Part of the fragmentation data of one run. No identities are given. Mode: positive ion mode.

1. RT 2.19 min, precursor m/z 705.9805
644.0106[1000]
705.9789[542]
602.0193[441]
645.0134[139]
685.9747[103]
603.0344[97]
622.0284[78]
646.0121[64]

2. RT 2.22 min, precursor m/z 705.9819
644.0094[1000]
705.9812[470]
602.0262[254]
645.0175[108]
645.9970[33]

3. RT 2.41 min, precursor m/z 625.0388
622.0289[1000]
623.0317[183]
540.0063[101]
477.9893[42]
558.0167[36]
475.9939[22]

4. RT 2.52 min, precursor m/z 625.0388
622.0290[1000]
623.0319[188]
540.0058[103]
477.9890[39]
558.0172[35]
475.9918[23]

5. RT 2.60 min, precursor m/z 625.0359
622.0292[1000]
623.0317[178]
540.0058[109]
477.9891[41]
558.0162[37]
475.9929[25]
455.9867[20]

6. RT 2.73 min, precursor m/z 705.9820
644.0121[1000]
705.9836[514]
602.0208[225]
645.0114[141]
582.0158[38]

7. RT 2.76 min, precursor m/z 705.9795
644.0093[1000]
705.9800[600]
602.0234[255]
645.0106[189]
685.9772[71]
582.0117[68]
622.0256[62]
677.9930[49]
603.0219[42]

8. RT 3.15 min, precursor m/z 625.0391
622.0292[1000]
623.0320[178]
540.0059[103]
558.0168[34]
477.9887[33]
475.9930[21]

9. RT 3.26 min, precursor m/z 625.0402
622.0289[1000]
623.0319[186]
540.0054[100]
477.9893[42]
558.0164[32]
475.9924[22]

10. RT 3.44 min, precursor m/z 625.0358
622.0288[1000]
623.0319[176]
540.0059[104]
477.9883[40]
558.0162[38]

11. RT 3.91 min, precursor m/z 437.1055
371.0709[1000]
279.0915[676]
204.0440[396]
372.0733[340]
335.0468[318]
353.0603[296]
156.0108[294]
124.0864[231]
298.0694[181]
186.0343[172]

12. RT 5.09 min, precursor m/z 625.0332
622.0292[1000]
623.0319[177]
540.0060[101]
477.9894[36]
558.0168[30]
393.9704[20]

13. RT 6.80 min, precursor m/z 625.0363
622.0291[1000]
623.0330[174]
540.0062[106]
558.0168[36]
477.9902[34]
475.9924[25]
393.9706[22]

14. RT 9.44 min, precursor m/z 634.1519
634.1535[1000]
357.0677[710]
356.0711[664]
358.0685[577]
301.0595[419]
223.0625[368]
225.0606[332]
355.0708[304]
224.0644[303]
302.0596[270]

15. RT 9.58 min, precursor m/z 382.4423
382.4411[1000]
184.8885[54]

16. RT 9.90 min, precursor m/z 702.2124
355.0695[1000]
299.0624[463]
223.0628[422]
359.0298[389]
356.0709[318]
371.1032[253]
285.0076[247]
429.0899[237]
357.0681[223]
225.0430[148]

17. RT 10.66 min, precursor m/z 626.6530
623.0309[1000]
624.0321[597]
541.0089[187]
625.0336[92]
542.0106[77]
355.0668[65]
540.0029[55]
478.9888[54]
190.9021[53]
622.9677[50]

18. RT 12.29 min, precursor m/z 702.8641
226.9512[1000]
158.9640[218]
362.9256[166]
90.9766[69]
430.9156[60]
294.9379[58]
227.9563[26]

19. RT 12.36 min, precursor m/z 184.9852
116.9718[1000]
97.9685[487]
113.9639[403]
118.9670[279]
131.9740[231]
117.9785[230]
118.9425[204]
126.9669[166]
136.9532[127]
119.9732[103]

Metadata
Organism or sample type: Rattus norvegicus
Acquired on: impact
Method: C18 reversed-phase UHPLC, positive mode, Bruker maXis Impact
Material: cecal content
